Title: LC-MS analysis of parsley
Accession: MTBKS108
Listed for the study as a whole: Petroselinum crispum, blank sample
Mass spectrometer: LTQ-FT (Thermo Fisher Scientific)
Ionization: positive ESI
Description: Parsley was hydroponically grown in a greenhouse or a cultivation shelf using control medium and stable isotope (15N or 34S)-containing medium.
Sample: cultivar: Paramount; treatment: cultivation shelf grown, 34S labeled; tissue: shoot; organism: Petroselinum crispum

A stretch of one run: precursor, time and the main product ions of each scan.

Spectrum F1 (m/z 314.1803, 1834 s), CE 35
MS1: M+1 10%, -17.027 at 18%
++++ [>50%] | 135.0499
+++ [15-50%] | 296.7134
++ [4-15%] | 295.8183

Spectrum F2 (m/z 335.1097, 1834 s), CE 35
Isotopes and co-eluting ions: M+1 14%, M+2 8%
++++ [>50%] | 317.1215
+++ [15-50%] | 299.1366
++ [4-15%] | 165.9773	172.0833	173.0409	254.1566	275.0348	288.1140	289.1365	315.2209	325.9079	329.3561
+ [<4%] | 196.1223	270.0994

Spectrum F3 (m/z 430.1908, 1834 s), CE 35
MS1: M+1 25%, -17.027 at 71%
++++ [>50%] | 320.9016	338.8601
++ [4-15%] | 162.9700	236.8864	302.9006	320.1528	338.0953	411.3271	412.6561
+ [<4%] | 144.9959	394.4178

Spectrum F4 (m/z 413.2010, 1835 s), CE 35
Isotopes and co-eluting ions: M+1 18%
++++ [>50%] | 395.2701
+++ [15-50%] | 280.9420	309.0386	340.0845	403.9390
++ [4-15%] | 237.1270	251.1671	280.1519	308.2634	338.0329	367.1209	368.9105	384.3895	405.0281

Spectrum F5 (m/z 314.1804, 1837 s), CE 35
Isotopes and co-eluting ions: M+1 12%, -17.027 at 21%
++++ [>50%] | 134.9899
+++ [15-50%] | 296.6943
++ [4-15%] | 295.9137

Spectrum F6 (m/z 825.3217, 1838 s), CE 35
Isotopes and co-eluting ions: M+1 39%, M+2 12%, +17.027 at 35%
++++ [>50%] | 561.6142	692.3989
+++ [15-50%] | 349.0844	377.2051	387.0131	413.2487	457.2328	509.3976	549.5308	558.3388	560.3857	565.4219	693.3596	789.8059

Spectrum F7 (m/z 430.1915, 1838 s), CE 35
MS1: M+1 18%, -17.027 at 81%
++++ [>50%] | 320.9103	338.9403
+++ [15-50%] | 338.2950
++ [4-15%] | 163.0246	236.9773	303.0171	320.1871	412.8116
+ [<4%] | 144.9951	356.1167	411.8483

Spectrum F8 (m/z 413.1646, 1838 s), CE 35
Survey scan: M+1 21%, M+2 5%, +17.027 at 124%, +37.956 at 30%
++++ [>50%] | 395.3607
+++ [15-50%] | 281.1054	320.7329	338.2542	339.1131	352.9686	355.8270	396.3145	404.3421
++ [4-15%] | 213.1556	250.7758	351.4330	367.2348	377.0873

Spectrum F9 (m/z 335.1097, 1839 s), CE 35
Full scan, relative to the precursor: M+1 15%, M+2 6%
++++ [>50%] | 317.1877
+++ [15-50%] | 289.2433
++ [4-15%] | 173.1425	272.8973	288.1811	299.1375	300.1348	318.2531
+ [<4%] | 162.8659	205.1626	275.1131	303.7841	305.0309	307.2408

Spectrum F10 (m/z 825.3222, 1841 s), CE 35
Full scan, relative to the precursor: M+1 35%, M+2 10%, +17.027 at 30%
++++ [>50%] | 560.3324	692.3773	693.3990	770.4199	790.3828
+++ [15-50%] | 486.6906	504.5477	561.1691	640.4601	663.0776	736.4153	781.4731
++ [4-15%] | 734.4559	771.1880

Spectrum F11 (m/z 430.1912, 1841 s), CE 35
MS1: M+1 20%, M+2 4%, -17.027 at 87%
++++ [>50%] | 320.8226	338.9116
++ [4-15%] | 162.9191	303.0120	412.7053
+ [<4%] | 145.0101	236.9445

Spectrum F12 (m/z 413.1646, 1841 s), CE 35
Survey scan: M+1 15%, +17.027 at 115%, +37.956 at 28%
++++ [>50%] | 251.0394	281.2018	394.2464	395.2268
+++ [15-50%] | 238.0201	251.9146	273.1001	320.9828	325.1595	338.2156	368.1739
++ [4-15%] | 118.8599	339.9023	404.2838

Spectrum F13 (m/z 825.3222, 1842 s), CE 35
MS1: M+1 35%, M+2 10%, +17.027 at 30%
++++ [>50%] | 762.2933	773.5234	774.7119	810.0884
+++ [15-50%] | 429.2488	473.5131	501.4915	561.2078	670.4282	680.5648	692.5947	693.6064	760.1766	781.5978

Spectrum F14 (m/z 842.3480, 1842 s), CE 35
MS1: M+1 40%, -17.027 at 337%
++++ [>50%] | 709.5443	789.7747	802.7919
+++ [15-50%] | 270.8561	340.3272	455.4410	577.0103	655.5410	656.6088	673.5151	692.8317	733.5549	737.7704	792.1667

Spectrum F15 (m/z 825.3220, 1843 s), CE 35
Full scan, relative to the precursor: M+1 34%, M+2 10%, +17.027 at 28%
++++ [>50%] | 692.2806	693.3650	789.9705
+++ [15-50%] | 349.2769	377.3558	474.2971	561.4820	602.2644	759.8400	807.5450
++ [4-15%] | 735.2473	788.3113

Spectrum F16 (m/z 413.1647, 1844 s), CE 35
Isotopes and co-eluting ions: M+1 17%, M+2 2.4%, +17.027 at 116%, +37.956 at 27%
++++ [>50%] | 280.9842
+++ [15-50%] | 251.0255	279.8931	320.9719	394.2103	395.2344
++ [4-15%] | 233.1331	238.2699	249.9273	278.7299	339.2048	348.2084	377.2176	405.0895

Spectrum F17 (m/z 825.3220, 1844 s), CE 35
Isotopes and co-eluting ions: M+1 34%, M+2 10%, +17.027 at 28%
++++ [>50%] | 693.4924
+++ [15-50%] | 602.2557	670.4875	711.4442	736.3608	795.0840	807.4454	808.2291
++ [4-15%] | 397.2056	414.0126	457.0014	561.5817	603.5844	772.6741

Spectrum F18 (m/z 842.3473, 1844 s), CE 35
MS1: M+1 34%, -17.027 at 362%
++++ [>50%] | 615.7896	691.7955	709.6268
+++ [15-50%] | 499.5984	537.5905	618.3327	638.5051	662.1754	776.0168	824.5798
++ [4-15%] | 439.4450	551.4072	601.3033	703.4608

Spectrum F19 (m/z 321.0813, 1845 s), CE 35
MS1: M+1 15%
++++ [>50%] | 144.9663	162.9119	303.1194
+++ [15-50%] | 127.0664	177.0117	219.1191	284.8113
++ [4-15%] | 96.8942	108.9531	157.0140	158.1042	159.0341	243.0038	293.0078

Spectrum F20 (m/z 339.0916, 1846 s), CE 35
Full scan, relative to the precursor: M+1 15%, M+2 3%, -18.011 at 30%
++++ [>50%] | 320.9737
+++ [15-50%] | 162.9312	320.1852
++ [4-15%] | 145.0168	158.9136	176.8582	251.0762	302.8962
+ [<4%] | 126.9807	284.9780	293.1232

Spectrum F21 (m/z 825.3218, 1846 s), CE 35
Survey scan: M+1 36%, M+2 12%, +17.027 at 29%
++++ [>50%] | 561.3648	620.0629	693.1393	803.4925
+++ [15-50%] | 429.2817	455.9499	490.2723	568.5380	582.5777	670.3964	735.6385	746.3786	751.3908	809.6478

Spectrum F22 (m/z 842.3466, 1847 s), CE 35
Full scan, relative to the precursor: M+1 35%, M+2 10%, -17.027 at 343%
++++ [>50%] | 445.4482	655.4252	657.7042	709.1559	805.4962
+++ [15-50%] | 294.2560	361.4325	413.2441	417.2963	577.3240	674.3249	751.2449	824.1376
++ [4-15%] | 778.5843

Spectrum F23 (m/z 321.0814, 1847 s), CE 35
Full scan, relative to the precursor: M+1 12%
++++ [>50%] | 162.8039	303.0294
+++ [15-50%] | 127.0290	145.0312	177.0137	219.0897	284.9193
++ [4-15%] | 96.9530	157.0281	158.0206	159.0857	242.9258	275.1126	293.2920

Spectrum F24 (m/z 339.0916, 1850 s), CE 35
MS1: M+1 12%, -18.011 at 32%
++++ [>50%] | 320.9396
+++ [15-50%] | 162.9697
++ [4-15%] | 144.8985	159.0491	302.8559	311.2231	320.0519
+ [<4%] | 260.9776

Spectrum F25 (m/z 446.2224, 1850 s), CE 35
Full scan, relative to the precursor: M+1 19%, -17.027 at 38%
++++ [>50%] | 134.9748
+++ [15-50%] | 296.7352
++ [4-15%] | 260.1745	266.7332	295.0128	295.8611

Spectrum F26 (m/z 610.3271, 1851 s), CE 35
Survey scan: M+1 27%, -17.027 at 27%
++++ [>50%] | 430.2269	478.4181
+++ [15-50%] | 434.0659	448.1268	592.3388
++ [4-15%] | 359.9244	382.2241	394.0974	435.2277	502.3041	511.6617	544.7889	545.9300	591.1234

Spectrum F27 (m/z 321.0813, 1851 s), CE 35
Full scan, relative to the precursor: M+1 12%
++++ [>50%] | 219.0746	303.1389
+++ [15-50%] | 144.9544	156.9568	163.0211	176.9928	284.8345	302.3536
++ [4-15%] | 127.0587	158.0377	159.0062	230.9779	261.0179	275.3091

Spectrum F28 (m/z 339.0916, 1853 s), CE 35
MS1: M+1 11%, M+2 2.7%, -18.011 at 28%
++++ [>50%] | 320.9968
+++ [15-50%] | 162.8783	320.2377
++ [4-15%] | 144.9787	158.9934	293.2180	303.2334	311.1760
+ [<4%] | 177.0953	204.9601	258.2043	282.7762	318.3076	322.1364

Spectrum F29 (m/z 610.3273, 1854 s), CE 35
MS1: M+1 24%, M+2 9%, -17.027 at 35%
++++ [>50%] | 430.1486	478.1538
+++ [15-50%] | 360.2177	362.0234	434.0101	448.1634	501.9787	519.9336	524.3254	591.3794	592.5381
++ [4-15%] | 382.3710	447.5059	550.9592

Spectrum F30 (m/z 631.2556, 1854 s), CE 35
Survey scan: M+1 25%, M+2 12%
++++ [>50%] | 613.2644
+++ [15-50%] | 425.2087	446.6812	451.4158	454.4991	455.3325	515.5660	557.0092	582.0148	587.3367	593.1068	595.2372	610.9226
++ [4-15%] | 597.0452

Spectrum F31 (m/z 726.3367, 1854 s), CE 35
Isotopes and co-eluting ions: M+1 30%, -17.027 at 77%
++++ [>50%] | 312.7774	538.0867	545.4341	564.3737	629.4984	682.7481	700.5590	708.4234	713.4487	717.2038
+++ [15-50%] | 468.4096	511.3298	537.4738	664.2516

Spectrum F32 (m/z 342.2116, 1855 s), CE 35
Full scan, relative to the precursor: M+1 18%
++++ [>50%] | 134.9853

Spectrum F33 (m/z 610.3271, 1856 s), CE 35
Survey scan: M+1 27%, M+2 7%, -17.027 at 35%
++++ [>50%] | 430.2484	434.2094	478.4446	591.8690
+++ [15-50%] | 360.3976	448.0401	507.0734	525.4066	543.8206	579.8958	592.6243	599.4819	601.0502
++ [4-15%] | 177.1459

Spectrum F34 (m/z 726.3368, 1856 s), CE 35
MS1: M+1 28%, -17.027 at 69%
++++ [>50%] | 708.2899
+++ [15-50%] | 284.1869	369.3449	509.3170	512.4629	518.9493	559.1585	563.5410	564.6005	565.6901	582.4026	611.2430	637.5486	658.9107

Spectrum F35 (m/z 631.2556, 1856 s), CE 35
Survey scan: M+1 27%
++++ [>50%] | 349.2167	459.0632	505.0999	533.5096	542.4482	564.4308	592.2180	610.7067	612.3779	613.9551	617.2714
+++ [15-50%] | 548.3641	594.0168	619.8510

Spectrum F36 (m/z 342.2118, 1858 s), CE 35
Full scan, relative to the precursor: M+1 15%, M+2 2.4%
++++ [>50%] | 134.9930
+ [<4%] | 116.9673	324.3063

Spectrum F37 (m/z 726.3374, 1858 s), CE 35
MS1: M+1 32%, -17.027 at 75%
++++ [>50%] | 684.1525	690.1364	708.2812
+++ [15-50%] | 275.2522	369.4086	438.4141	452.2150	545.2924	585.0610	603.2120	638.6384	641.1487	651.7512	689.4253

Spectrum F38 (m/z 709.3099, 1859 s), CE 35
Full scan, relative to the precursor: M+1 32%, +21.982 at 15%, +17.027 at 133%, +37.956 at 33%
++++ [>50%] | 562.3845	675.9758	691.1991	694.8889	699.8542	700.6558
+++ [15-50%] | 327.0007	449.3239	564.3541	577.5468	598.9851	607.1871	690.3630	692.3340

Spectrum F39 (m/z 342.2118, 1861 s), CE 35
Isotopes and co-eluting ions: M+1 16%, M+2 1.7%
++++ [>50%] | 134.9536
+ [<4%] | 296.6981

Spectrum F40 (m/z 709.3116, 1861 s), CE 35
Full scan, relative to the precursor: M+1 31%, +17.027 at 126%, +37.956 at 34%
++++ [>50%] | 377.7438	447.3010	637.5558	646.0218	673.3435	675.8272
+++ [15-50%] | 525.9732	576.5781	617.3232	646.8555	670.2152	671.0770	690.5026	691.2835

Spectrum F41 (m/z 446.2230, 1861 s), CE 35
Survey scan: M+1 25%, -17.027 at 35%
++++ [>50%] | 134.9926
+++ [15-50%] | 296.6858
++ [4-15%] | 260.1953	266.1853	266.9302	295.8936	428.4984
+ [<4%] | 295.0670	371.3105	427.3243

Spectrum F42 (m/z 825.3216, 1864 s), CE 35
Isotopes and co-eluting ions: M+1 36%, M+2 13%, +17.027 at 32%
++++ [>50%] | 692.5068	693.4465
+++ [15-50%] | 377.4632	394.1950	410.2547	429.3604	560.4971	603.3657	639.4813
++ [4-15%] | 561.2868	581.4621	602.1895	675.6956	734.2827

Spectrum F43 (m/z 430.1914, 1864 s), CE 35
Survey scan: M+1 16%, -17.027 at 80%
++++ [>50%] | 321.0172	338.8707
++ [4-15%] | 162.9216	236.8360	302.8713	320.2741	338.0711	412.8888
+ [<4%] | 144.8846	356.1851	391.2097	400.4562

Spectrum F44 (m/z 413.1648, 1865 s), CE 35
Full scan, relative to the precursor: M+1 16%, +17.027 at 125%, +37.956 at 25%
++++ [>50%] | 395.1822
+++ [15-50%] | 250.1290	251.2089	320.9478	325.3089	338.8917	394.3998	404.1156
++ [4-15%] | 233.1853	309.2563	312.9585	339.6808	372.0664	377.1344

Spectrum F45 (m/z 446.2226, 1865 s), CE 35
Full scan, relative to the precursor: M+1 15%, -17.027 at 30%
++++ [>50%] | 135.0528
+++ [15-50%] | 266.7841	296.7114
++ [4-15%] | 295.9266	428.2242	428.9038
+ [<4%] | 260.0877	294.8682

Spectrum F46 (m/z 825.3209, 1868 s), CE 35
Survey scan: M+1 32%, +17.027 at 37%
++++ [>50%] | 692.4438	693.3660
+++ [15-50%] | 448.6684	560.5830	708.5207
++ [4-15%] | 428.9178	561.6287	584.2747	603.3788	721.5140	770.7776	780.8900	807.3971	808.5710

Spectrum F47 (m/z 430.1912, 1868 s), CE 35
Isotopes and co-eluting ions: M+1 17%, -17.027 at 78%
++++ [>50%] | 320.8998	338.9583
+++ [15-50%] | 338.3525
++ [4-15%] | 162.9177	236.8772	302.9355	320.1678	391.1264	400.4171
+ [<4%] | 144.9435	394.6982

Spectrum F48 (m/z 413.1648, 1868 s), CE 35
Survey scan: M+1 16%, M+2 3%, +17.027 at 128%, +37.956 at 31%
++++ [>50%] | 394.9881	404.1335
+++ [15-50%] | 280.9712	377.1660
++ [4-15%] | 233.1041	250.2194	321.0272	325.2991	328.2206	353.3166	367.2712	399.8571	401.6754	406.3565

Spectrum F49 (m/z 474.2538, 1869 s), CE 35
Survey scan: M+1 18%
++++ [>50%] | 135.0619
+++ [15-50%] | 178.1593	259.0579	266.7576	296.8625	342.2142	456.3859
++ [4-15%] | 240.8950	310.2430	344.3730	345.1719	377.1847	429.2339	455.3609

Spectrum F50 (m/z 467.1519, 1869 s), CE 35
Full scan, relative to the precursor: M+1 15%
++++ [>50%] | 363.2574	448.9362
+++ [15-50%] | 290.9523	310.1154	335.0541	351.1031	364.2572	377.2848	381.1933	392.8341	407.0601	413.1608	414.5060	447.9625

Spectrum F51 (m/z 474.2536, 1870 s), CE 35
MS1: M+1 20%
++++ [>50%] | 135.0509
+++ [15-50%] | 456.2384
++ [4-15%] | 178.0656	231.0185	267.0617	294.9102	310.1492	311.3016	312.1911	342.2500	345.2334	429.2338	455.2502	457.2867

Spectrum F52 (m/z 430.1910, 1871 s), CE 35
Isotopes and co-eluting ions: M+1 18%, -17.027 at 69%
++++ [>50%] | 320.9537	338.8919
+++ [15-50%] | 320.3456
++ [4-15%] | 162.9324	236.9340	302.9288	338.2598	400.2599	412.8732
+ [<4%] | 144.9010	391.1459	412.2162

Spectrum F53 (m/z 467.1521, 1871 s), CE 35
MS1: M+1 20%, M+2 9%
++++ [>50%] | 335.0805	363.2056	448.2961	449.2584
+++ [15-50%] | 248.2039	310.0686	319.1773	333.9716	364.3538	380.8164	407.1776	413.1321	431.1540	432.1553

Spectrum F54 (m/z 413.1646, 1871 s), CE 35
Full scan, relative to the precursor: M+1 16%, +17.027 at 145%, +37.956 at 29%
++++ [>50%] | 395.2081
+++ [15-50%] | 213.1238	233.0392	244.9318	281.3038	301.2928	320.9430	325.3276	369.0177	391.2257	394.3886
++ [4-15%] | 359.2387	385.3049	404.7899

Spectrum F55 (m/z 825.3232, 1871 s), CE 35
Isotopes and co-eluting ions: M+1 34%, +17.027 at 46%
++++ [>50%] | 692.2873	693.6631
+++ [15-50%] | 469.3104	558.7895	560.4141	696.2953	698.1035	706.1985	770.3495	807.4579
++ [4-15%] | 603.5124	649.6733	736.7573	790.4993

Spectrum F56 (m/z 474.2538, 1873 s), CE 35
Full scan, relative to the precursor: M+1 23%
++++ [>50%] | 135.0377
+++ [15-50%] | 266.7968	295.0084	296.8218	456.2492
++ [4-15%] | 178.2142	213.0545	260.9494	312.2557	342.0129	345.1038	429.2645	455.2425	464.9812

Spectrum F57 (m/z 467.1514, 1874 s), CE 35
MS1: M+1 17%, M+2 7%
++++ [>50%] | 304.1353	351.1060	363.2289	381.0251	448.3368	449.2170
+++ [15-50%] | 301.1059	305.2502	310.2379	334.9131	348.9187	431.2726	439.2007	457.1869

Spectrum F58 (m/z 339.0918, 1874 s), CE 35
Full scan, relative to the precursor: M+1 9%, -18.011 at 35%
++++ [>50%] | 321.1603
+++ [15-50%] | 162.9150
++ [4-15%] | 144.8717	158.9839	176.9810	234.2188	235.0582	293.0547	295.1637	303.1291	311.0857	322.2669
+ [<4%] | 175.8975	278.9777

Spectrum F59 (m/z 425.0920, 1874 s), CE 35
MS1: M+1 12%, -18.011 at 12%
++++ [>50%] | 262.1028
+++ [15-50%] | 263.0411	389.1212	407.0302
++ [4-15%] | 159.0058	231.2007	245.1617	248.7716	301.1907	378.1898	379.1153	388.1206	406.2210	412.9104

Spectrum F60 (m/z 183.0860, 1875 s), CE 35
++++ [>50%] | 147.0190	164.9550
++ [4-15%] | 68.9690	129.0294	141.8815
+ [<4%] | 98.9243	110.9257

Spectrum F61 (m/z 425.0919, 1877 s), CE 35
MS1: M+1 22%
++++ [>50%] | 262.1462	407.0860
+++ [15-50%] | 389.0544	406.3174
++ [4-15%] | 231.0812	248.9584	263.1592	301.3298	302.2848	303.0906	363.1836	370.7563	379.1027
+ [<4%] | 371.3683

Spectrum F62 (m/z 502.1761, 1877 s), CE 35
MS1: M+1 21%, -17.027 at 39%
++++ [>50%] | 406.9646	424.9679
+++ [15-50%] | 230.9198	248.9198	290.9258	388.9830
++ [4-15%] | 260.8527	303.0573	320.7758	370.1225	406.2268	424.2204	483.7730	484.4688

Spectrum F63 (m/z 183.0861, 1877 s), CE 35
++++ [>50%] | 146.9493	164.9648
++ [4-15%] | 129.0155	141.9016
+ [<4%] | 69.0064	99.0383	111.0071

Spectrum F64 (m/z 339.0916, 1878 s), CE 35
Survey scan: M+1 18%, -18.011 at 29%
++++ [>50%] | 321.2023
++ [4-15%] | 159.0360	162.9434	177.1626	234.8748	283.1722	293.0826	297.3719	303.1103	311.2143	322.2872	323.9707	330.1726	330.7856

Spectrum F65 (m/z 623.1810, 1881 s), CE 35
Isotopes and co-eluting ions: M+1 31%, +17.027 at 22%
++++ [>50%] | 410.8366	428.9800	604.2806
+++ [15-50%] | 319.1823	332.2094	346.3182	370.2066	406.7133	424.9954	461.1797	491.4405	577.2034	590.7048	605.1706

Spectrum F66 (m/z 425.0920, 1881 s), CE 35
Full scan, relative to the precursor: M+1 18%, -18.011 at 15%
++++ [>50%] | 262.1445	389.0498	406.4206	407.2124
+++ [15-50%] | 213.0614	231.0984	249.0328	263.1288	285.0074	336.3200	415.8530
++ [4-15%] | 217.0800	277.1226	409.6862

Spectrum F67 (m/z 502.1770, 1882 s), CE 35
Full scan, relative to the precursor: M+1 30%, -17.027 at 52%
++++ [>50%] | 407.0728	424.9708
+++ [15-50%] | 230.9090	248.9534	291.0556	303.0676	388.9291	424.1898	484.2302
++ [4-15%] | 248.2916	260.7308	321.0617	406.4407
+ [<4%] | 272.9211

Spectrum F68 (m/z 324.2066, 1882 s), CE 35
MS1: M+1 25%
++++ [>50%] | 268.1808
+ [<4%] | 212.1482

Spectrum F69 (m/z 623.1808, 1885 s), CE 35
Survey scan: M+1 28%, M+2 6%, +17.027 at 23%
++++ [>50%] | 411.0688	429.1203
+++ [15-50%] | 389.0449	406.8959	439.0547	446.1888	480.0081	515.1205	519.5984	568.7646	587.0748	604.1839	605.0979	614.2795

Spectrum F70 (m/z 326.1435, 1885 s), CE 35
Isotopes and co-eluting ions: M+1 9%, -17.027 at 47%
++++ [>50%] | 248.9355	269.1974	308.7371
++ [4-15%] | 210.9815	268.1034	270.3092	307.7959
+ [<4%] | 213.1769	231.0031

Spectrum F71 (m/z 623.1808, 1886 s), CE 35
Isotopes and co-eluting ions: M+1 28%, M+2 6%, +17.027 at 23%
++++ [>50%] | 429.1292	605.1904
+++ [15-50%] | 300.1783	410.9152	430.0207	448.5013	462.3926	506.0925	550.7414	560.1605	577.4443	587.4408	606.4847	613.4272

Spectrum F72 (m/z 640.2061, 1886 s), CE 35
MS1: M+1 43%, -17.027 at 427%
++++ [>50%] | 331.0479
+++ [15-50%] | 393.1783	422.3676	476.9274	478.4631	592.9865	596.4524	606.4345	607.4799	614.3669	621.6658	622.5783	623.2104	631.2567

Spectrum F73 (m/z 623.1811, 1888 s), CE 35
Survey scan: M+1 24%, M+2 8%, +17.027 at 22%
++++ [>50%] | 428.9777	604.9135
+++ [15-50%] | 289.3342	388.9453	411.1980	447.1065	461.3412	490.2396	523.1531	525.7526	605.5444	606.5355
++ [4-15%] | 563.4911	598.2169

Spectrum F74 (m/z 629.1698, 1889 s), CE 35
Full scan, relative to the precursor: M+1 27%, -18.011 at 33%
++++ [>50%] | 593.3268	611.2007
+++ [15-50%] | 280.1044	483.2424	610.2975
++ [4-15%] | 396.3007	466.1481	473.3408	481.7615	482.5624	491.0895	556.8262	575.3201	599.2349

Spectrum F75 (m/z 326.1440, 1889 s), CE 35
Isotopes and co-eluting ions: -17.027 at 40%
++++ [>50%] | 248.8801
+++ [15-50%] | 269.1548	308.8866
++ [4-15%] | 211.1129	231.0349	268.1661	270.2306	308.1935
+ [<4%] | 213.1186	266.0431

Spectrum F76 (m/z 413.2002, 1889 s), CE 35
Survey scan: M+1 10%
++++ [>50%] | 281.1795	395.2190
+++ [15-50%] | 306.9174	367.0511	397.9165	404.2236	407.0552
++ [4-15%] | 217.1889	233.1398	290.0409	291.7478	301.1575	331.6920	383.0967

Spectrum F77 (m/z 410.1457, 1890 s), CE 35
++++ [>50%] | 281.1591
++ [4-15%] | 122.9975	178.0920	212.9496	263.0969	264.1125
+ [<4%] | 258.7201	374.4122	375.2448	392.3642

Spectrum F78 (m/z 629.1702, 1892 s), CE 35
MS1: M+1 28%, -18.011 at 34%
++++ [>50%] | 593.2274	611.2711
+++ [15-50%] | 483.1505
++ [4-15%] | 280.1437	465.4156	466.1608	473.3108	491.1230	557.0386	575.1948	610.2282
+ [<4%] | 425.1608	474.4496	555.6602

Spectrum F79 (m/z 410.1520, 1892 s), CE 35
++++ [>50%] | 281.0896
+++ [15-50%] | 213.0250
++ [4-15%] | 123.0052	178.1059	263.0976	264.0762	375.0841	392.1786
+ [<4%] | 245.9923

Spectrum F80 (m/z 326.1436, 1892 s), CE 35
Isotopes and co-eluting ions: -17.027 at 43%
++++ [>50%] | 249.0633	269.1788	308.7938
+++ [15-50%] | 268.2329
++ [4-15%] | 211.1000	213.1452	231.0362	270.3284	308.0801
+ [<4%] | 266.1370

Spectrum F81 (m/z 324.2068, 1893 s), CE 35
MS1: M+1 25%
++++ [>50%] | 268.1733
+ [<4%] | 212.0489

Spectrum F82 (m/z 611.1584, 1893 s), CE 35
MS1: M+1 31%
++++ [>50%] | 593.1923
+++ [15-50%] | 473.1844	575.2294
++ [4-15%] | 491.1503	497.2541	515.2870	527.2051	539.1589	545.2619	557.2729
+ [<4%] | 287.1541	425.1933

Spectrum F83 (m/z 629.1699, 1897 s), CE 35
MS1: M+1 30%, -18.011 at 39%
++++ [>50%] | 593.1891	611.2520
+++ [15-50%] | 279.9905	483.1177
++ [4-15%] | 304.1149	390.1599	464.2595	465.1558	466.0872	491.2864	525.3899	557.3029	575.2726	610.4964

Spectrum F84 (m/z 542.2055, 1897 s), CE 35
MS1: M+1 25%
++++ [>50%] | 258.2091	276.2027	524.0937
+++ [15-50%] | 294.1194
++ [4-15%] | 501.0894	506.1132	509.9180
+ [<4%] | 240.9991

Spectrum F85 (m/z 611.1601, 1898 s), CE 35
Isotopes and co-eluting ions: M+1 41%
++++ [>50%] | 593.1763
+++ [15-50%] | 473.1617	575.1664
++ [4-15%] | 491.1658	515.3126	527.2189	539.3035	545.1370	557.3096
+ [<4%] | 287.2059	449.2563	497.1868

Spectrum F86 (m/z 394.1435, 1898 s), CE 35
++++ [>50%] | 247.0918
+++ [15-50%] | 265.0329
++ [4-15%] | 319.1898
+ [<4%] | 376.2169

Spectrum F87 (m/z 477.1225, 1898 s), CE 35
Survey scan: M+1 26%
++++ [>50%] | 229.1179
+++ [15-50%] | 306.1733	458.5431	459.2693
++ [4-15%] | 193.0723	211.0022	315.2399	325.1571	328.2417	329.2127	330.3164	415.3839	431.1266	441.3017

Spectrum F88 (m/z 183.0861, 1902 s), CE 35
++++ [>50%] | 146.9921	164.9920
++ [4-15%] | 128.9572	141.8731
+ [<4%] | 69.0195	99.0173	110.9815

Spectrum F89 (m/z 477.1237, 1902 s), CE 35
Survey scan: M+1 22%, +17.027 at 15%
++++ [>50%] | 229.1264
+++ [15-50%] | 329.2309	458.3528	459.2165
++ [4-15%] | 193.0694	211.0195	306.3127	314.2476	315.2381	327.1770	328.2631	346.0945	347.1426	441.2303

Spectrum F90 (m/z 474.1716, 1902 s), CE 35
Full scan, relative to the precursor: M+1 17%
++++ [>50%] | 327.1910
+++ [15-50%] | 345.1602	456.1923
+ [<4%] | 430.2949

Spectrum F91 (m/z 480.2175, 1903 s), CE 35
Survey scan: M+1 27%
++++ [>50%] | 377.2549	395.1816
++ [4-15%] | 248.1317	333.1309
+ [<4%] | 462.3268
